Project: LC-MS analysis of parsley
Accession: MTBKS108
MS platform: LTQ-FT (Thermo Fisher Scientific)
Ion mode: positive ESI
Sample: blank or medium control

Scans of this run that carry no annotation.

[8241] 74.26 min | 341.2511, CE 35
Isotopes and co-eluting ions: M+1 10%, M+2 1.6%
307.289 [4%]  315.387 [3%]  325.303 [100%]

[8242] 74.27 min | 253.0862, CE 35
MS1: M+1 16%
128.942 [6%]  150.949 [100%]  151.991 [28%]  197.034 [5%]  225.087 [10%]  226.150 [5%]  235.185 [7%]  236.184 [8%]  238.138 [17%]  239.147 [11%]

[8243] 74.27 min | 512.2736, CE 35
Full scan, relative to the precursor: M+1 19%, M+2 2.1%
159.003 [11%]  261.758 [14%]  340.853 [13%]  462.211 [14%]  465.764 [13%]  468.450 [36%]  484.031 [14%]  493.427 [33%]  494.264 [100%]  495.148 [9%]

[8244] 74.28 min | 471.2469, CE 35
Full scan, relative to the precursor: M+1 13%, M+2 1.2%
201.041 [11%]  217.948 [49%]  219.117 [48%]  247.731 [18%]  427.367 [15%]  430.509 [56%]  431.290 [100%]  448.865 [39%]  453.461 [22%]  454.297 [52%]

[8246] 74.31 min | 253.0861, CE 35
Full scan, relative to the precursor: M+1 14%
129.003 [8%]  151.026 [100%]  152.009 [23%]  185.170 [4%]  197.059 [4%]  226.075 [6%]  238.140 [15%]  239.086 [3%]

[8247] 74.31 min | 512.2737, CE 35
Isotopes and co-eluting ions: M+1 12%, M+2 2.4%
292.054 [16%]  340.091 [18%]  422.060 [26%]  439.340 [38%]  475.771 [100%]  494.382 [58%]

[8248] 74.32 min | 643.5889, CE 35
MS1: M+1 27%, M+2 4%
251.003 [17%]  280.341 [17%]  463.249 [15%]  556.964 [45%]  596.640 [15%]  598.040 [16%]  616.959 [18%]  620.091 [29%]  625.337 [100%]  634.537 [18%]

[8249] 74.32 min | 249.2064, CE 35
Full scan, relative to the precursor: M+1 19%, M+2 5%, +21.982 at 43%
100.956 [5%]  114.959 [35%]  117.012 [11%]  172.905 [100%]  174.942 [8%]  185.065 [3%]  193.082 [3%]  228.959 [4%]  231.132 [17%]  237.915 [3%]

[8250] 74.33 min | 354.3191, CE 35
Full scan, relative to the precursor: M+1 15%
295.201 [6%]  313.226 [100%]  331.155 [60%]  336.383 [13%]

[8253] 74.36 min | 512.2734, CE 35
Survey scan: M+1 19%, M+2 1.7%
239.875 [33%]  369.748 [32%]  451.504 [37%]  454.181 [65%]  466.239 [54%]  468.854 [25%]  483.985 [46%]  493.243 [64%]  494.497 [100%]  498.533 [29%]

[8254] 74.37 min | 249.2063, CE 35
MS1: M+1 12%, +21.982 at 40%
100.911 [4%]  114.899 [22%]  116.903 [10%]  173.020 [100%]  175.030 [4%]  191.212 [3%]  207.943 [2%]  221.183 [2%]  231.230 [11%]

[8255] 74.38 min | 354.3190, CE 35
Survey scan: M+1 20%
275.166 [2%]  295.213 [10%]  312.737 [8%]  313.349 [100%]  331.155 [56%]  336.387 [15%]  337.219 [3%]

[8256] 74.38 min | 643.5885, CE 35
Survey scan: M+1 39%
335.671 [15%]  396.921 [12%]  460.021 [7%]  467.286 [22%]  526.893 [16%]  562.305 [19%]  585.277 [24%]  625.325 [100%]  634.446 [7%]

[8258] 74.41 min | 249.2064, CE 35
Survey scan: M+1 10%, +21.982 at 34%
100.922 [7%]  112.847 [2%]  114.954 [32%]  116.931 [11%]  172.890 [100%]  175.095 [4%]  191.017 [4%]  193.131 [4%]  221.119 [3%]  231.060 [11%]

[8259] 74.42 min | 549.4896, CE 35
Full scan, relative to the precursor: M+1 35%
207.073 [22%]  219.214 [22%]  239.248 [34%]  265.195 [15%]  442.016 [26%]  503.182 [23%]  517.666 [29%]  528.402 [20%]  530.995 [100%]  531.999 [62%]

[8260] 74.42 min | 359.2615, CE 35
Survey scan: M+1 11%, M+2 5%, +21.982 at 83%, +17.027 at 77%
251.310 [100%]  265.194 [19%]  269.339 [27%]  283.113 [20%]  296.287 [24%]  307.170 [17%]  313.346 [16%]  315.229 [11%]  317.682 [13%]  323.176 [47%]

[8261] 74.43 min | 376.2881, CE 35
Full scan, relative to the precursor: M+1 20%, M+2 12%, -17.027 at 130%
251.313 [17%]  327.269 [17%]  345.052 [17%]  348.138 [21%]  353.796 [14%]  358.114 [100%]  358.798 [68%]  363.776 [16%]  367.316 [25%]  367.986 [17%]

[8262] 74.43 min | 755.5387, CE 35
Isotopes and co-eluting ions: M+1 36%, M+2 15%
314.183 [100%]  371.358 [33%]  428.843 [43%]  521.125 [29%]  713.063 [43%]  714.120 [43%]  732.140 [67%]  735.127 [26%]  737.436 [73%]

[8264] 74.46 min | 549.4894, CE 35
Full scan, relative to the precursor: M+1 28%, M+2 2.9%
181.077 [44%]  313.163 [92%]  335.338 [39%]  357.278 [39%]  442.295 [60%]  503.499 [59%]  508.217 [48%]  530.794 [100%]  531.410 [69%]  532.226 [36%]

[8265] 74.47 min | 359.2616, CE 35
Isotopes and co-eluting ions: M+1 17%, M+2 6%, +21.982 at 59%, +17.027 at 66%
107.002 [2%]  132.940 [4%]  283.078 [3%]  313.191 [8%]  331.219 [4%]  341.389 [100%]  350.401 [3%]

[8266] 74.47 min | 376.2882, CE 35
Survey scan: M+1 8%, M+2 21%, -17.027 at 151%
109.030 [14%]  300.902 [14%]  305.239 [16%]  311.355 [16%]  335.973 [18%]  341.083 [51%]  355.420 [20%]  358.203 [100%]  359.133 [48%]  366.757 [43%]

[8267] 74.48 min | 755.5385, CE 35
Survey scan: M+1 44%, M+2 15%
436.843 [24%]  475.333 [26%]  566.626 [20%]  657.506 [22%]  659.402 [17%]  674.494 [12%]  714.352 [100%]  719.849 [27%]  733.552 [17%]  737.408 [30%]

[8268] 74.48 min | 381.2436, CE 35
253.278 [4%]  280.962 [3%]  296.015 [3%]  307.186 [2%]  321.056 [3%]  335.197 [5%]  340.052 [2%]  362.444 [12%]  363.375 [100%]  371.832 [3%]

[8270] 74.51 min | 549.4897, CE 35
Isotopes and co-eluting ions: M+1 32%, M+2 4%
165.986 [11%]  391.208 [21%]  503.137 [20%]  504.334 [33%]  508.158 [12%]  513.088 [24%]  521.511 [33%]  530.988 [100%]  531.899 [35%]  540.789 [21%]

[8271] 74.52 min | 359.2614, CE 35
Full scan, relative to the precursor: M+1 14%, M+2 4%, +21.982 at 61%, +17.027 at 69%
122.926 [2%]  175.114 [2%]  251.254 [18%]  265.327 [8%]  269.319 [5%]  296.187 [4%]  313.327 [7%]  323.361 [5%]  330.114 [3%]  341.384 [100%]

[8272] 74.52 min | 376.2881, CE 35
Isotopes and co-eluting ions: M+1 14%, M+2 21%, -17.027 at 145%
248.980 [30%]  313.986 [22%]  327.129 [100%]  331.151 [22%]  334.651 [58%]  335.288 [30%]  340.746 [35%]  358.191 [69%]  359.128 [54%]  367.113 [39%]

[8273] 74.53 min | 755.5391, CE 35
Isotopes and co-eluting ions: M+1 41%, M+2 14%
307.335 [60%]  310.367 [72%]  473.506 [72%]  593.493 [64%]  600.823 [56%]  626.951 [64%]  645.193 [80%]  651.696 [68%]  696.445 [83%]  708.813 [100%]

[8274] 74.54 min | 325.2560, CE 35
168.940 [2%]  196.956 [3%]  212.168 [2%]  247.305 [8%]  268.132 [85%]  269.160 [100%]  284.057 [3%]  289.183 [3%]  307.204 [30%]

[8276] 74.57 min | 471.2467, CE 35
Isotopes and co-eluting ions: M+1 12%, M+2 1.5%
176.922 [8%]  194.859 [3%]  217.924 [55%]  384.259 [4%]  425.243 [3%]  430.135 [100%]  447.247 [11%]  447.847 [13%]  452.446 [3%]  453.356 [13%]

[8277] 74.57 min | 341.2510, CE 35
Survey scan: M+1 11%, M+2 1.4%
120.947 [2%]  135.092 [3%]  149.073 [2%]  161.093 [2%]  231.211 [2%]  247.299 [4%]  323.384 [100%]

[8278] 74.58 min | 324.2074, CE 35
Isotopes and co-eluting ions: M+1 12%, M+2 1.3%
212.165 [2%]  268.142 [100%]

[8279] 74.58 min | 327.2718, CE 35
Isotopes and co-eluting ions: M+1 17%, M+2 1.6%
213.213 [3%]  228.157 [5%]  250.153 [6%]  282.179 [7%]  292.334 [3%]  299.340 [5%]  308.225 [3%]  310.299 [100%]  311.298 [4%]  319.257 [3%]

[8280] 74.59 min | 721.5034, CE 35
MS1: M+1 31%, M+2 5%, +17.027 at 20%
466.470 [18%]  468.994 [17%]  485.385 [12%]  498.288 [14%]  501.152 [11%]  646.770 [23%]  665.917 [21%]  676.953 [26%]  703.115 [100%]  703.918 [15%]

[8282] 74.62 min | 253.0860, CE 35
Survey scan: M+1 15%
129.004 [13%]  150.916 [100%]  179.123 [4%]  195.048 [2%]  197.142 [5%]  223.980 [3%]  225.174 [13%]  235.156 [11%]  238.125 [20%]  239.138 [2%]

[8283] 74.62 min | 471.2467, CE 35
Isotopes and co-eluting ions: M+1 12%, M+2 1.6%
176.892 [11%]  194.935 [4%]  217.976 [48%]  262.056 [4%]  275.915 [3%]  425.238 [3%]  430.156 [100%]  447.540 [25%]  448.431 [3%]  452.960 [9%]

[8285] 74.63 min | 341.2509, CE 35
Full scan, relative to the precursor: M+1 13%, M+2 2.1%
307.264 [4%]  325.294 [100%]

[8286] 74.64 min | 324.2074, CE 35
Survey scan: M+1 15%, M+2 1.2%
212.094 [4%]  268.126 [100%]

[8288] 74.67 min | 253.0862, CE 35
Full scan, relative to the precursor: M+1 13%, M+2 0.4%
128.899 [8%]  151.007 [100%]  151.974 [3%]  179.169 [3%]  197.055 [4%]  225.127 [10%]  235.204 [11%]  238.099 [20%]  239.170 [4%]  253.084 [48%]

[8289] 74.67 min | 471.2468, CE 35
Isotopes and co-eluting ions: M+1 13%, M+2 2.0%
176.992 [9%]  217.969 [47%]  219.873 [4%]  285.912 [3%]  412.124 [3%]  424.941 [5%]  430.178 [100%]  447.718 [16%]  453.233 [12%]  461.812 [3%]

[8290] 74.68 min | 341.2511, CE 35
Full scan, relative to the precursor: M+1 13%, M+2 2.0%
108.982 [2%]  121.061 [3%]  135.058 [5%]  146.974 [3%]  149.021 [3%]  160.975 [2%]  245.239 [2%]  247.208 [5%]  305.347 [3%]  323.280 [100%]

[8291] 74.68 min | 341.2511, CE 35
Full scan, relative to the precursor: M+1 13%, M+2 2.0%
307.340 [4%]  325.276 [100%]

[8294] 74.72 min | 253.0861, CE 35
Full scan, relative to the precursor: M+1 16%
128.978 [10%]  150.900 [100%]  167.056 [3%]  169.100 [3%]  179.119 [3%]  185.112 [3%]  197.034 [6%]  225.116 [12%]  235.202 [8%]  238.071 [17%]

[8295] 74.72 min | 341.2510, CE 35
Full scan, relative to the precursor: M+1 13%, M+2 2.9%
307.376 [4%]  314.385 [7%]  325.395 [100%]

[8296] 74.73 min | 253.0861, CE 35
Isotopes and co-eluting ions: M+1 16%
128.942 [9%]  129.997 [6%]  151.011 [100%]  151.916 [35%]  185.039 [5%]  225.187 [8%]  225.969 [6%]  236.257 [12%]  238.065 [18%]  239.028 [14%]

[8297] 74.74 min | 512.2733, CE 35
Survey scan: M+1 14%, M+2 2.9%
291.016 [31%]  423.182 [59%]  438.393 [35%]  449.213 [58%]  466.089 [25%]  466.695 [100%]  467.554 [28%]  502.722 [54%]  504.264 [57%]  507.025 [37%]

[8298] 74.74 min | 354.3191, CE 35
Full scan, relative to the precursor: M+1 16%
295.255 [7%]  313.211 [100%]  331.159 [54%]  336.323 [18%]

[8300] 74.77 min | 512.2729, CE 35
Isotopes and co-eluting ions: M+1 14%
220.234 [32%]  283.252 [47%]  380.274 [34%]  383.884 [34%]  465.431 [47%]  466.353 [32%]  492.246 [32%]  493.751 [27%]  494.592 [100%]  503.109 [32%]

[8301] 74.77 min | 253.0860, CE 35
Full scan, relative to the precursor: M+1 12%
129.017 [5%]  151.046 [100%]  152.040 [29%]  172.173 [7%]  212.069 [6%]  225.253 [9%]  235.200 [4%]  236.226 [10%]  238.095 [12%]  239.129 [8%]

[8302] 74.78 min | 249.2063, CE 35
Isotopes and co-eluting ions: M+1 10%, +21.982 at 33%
100.922 [9%]  114.915 [34%]  116.889 [11%]  172.924 [100%]  174.970 [9%]  188.992 [3%]  191.129 [10%]  193.196 [2%]  203.067 [3%]  231.125 [20%]

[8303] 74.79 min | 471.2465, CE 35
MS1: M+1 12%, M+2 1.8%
217.931 [38%]  219.000 [20%]  279.180 [8%]  429.903 [22%]  431.100 [100%]  440.518 [10%]  447.415 [14%]  448.690 [28%]  450.174 [13%]  454.736 [11%]

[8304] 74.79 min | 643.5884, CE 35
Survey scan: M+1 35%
422.177 [40%]  470.733 [36%]  471.352 [33%]  476.863 [100%]  530.585 [35%]  545.369 [35%]  581.705 [35%]  602.007 [35%]  607.454 [30%]  625.413 [59%]

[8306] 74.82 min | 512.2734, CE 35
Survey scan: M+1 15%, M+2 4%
171.022 [44%]  241.132 [63%]  343.422 [48%]  405.370 [44%]  431.330 [52%]  439.408 [52%]  441.820 [44%]  466.400 [100%]  494.484 [44%]  503.326 [75%]

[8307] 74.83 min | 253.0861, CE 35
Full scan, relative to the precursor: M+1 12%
128.863 [9%]  151.017 [100%]  151.983 [36%]  169.040 [6%]  194.191 [7%]  197.095 [9%]  225.096 [16%]  226.142 [9%]  238.199 [18%]  239.182 [15%]

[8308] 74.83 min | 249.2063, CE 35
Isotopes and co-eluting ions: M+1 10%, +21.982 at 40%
101.098 [2%]  114.914 [35%]  116.988 [12%]  153.014 [2%]  173.031 [100%]  175.013 [7%]  191.008 [5%]  231.148 [10%]

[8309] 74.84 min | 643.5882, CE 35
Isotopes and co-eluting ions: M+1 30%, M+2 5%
312.209 [48%]  413.258 [44%]  424.990 [56%]  438.378 [81%]  530.758 [36%]  584.084 [69%]  599.244 [48%]  620.714 [36%]  625.782 [92%]  626.601 [100%]

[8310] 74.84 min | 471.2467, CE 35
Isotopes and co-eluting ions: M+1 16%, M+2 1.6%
176.863 [7%]  217.896 [47%]  218.981 [35%]  263.030 [13%]  284.177 [8%]  430.526 [15%]  431.162 [100%]  441.733 [8%]  448.176 [24%]  463.216 [14%]

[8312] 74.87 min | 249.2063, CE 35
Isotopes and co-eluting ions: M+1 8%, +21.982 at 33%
100.908 [8%]  114.970 [37%]  116.922 [15%]  123.020 [2%]  172.936 [100%]  175.098 [6%]  191.186 [2%]  207.769 [2%]  221.223 [2%]  231.154 [14%]

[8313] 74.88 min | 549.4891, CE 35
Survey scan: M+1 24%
237.228 [21%]  449.458 [37%]  497.862 [20%]  500.346 [22%]  505.726 [39%]  513.116 [32%]  526.247 [35%]  531.085 [100%]  532.349 [29%]  536.319 [19%]

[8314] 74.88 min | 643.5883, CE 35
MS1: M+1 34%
312.937 [36%]  463.935 [32%]  480.337 [32%]  518.832 [49%]  563.374 [27%]  580.220 [27%]  589.749 [25%]  596.989 [29%]  625.410 [100%]  629.702 [27%]

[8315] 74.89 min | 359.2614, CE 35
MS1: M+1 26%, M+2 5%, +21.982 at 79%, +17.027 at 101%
106.020 [2%]  109.147 [2%]  251.253 [9%]  276.139 [3%]  313.177 [9%]  318.024 [3%]  323.345 [5%]  341.417 [100%]
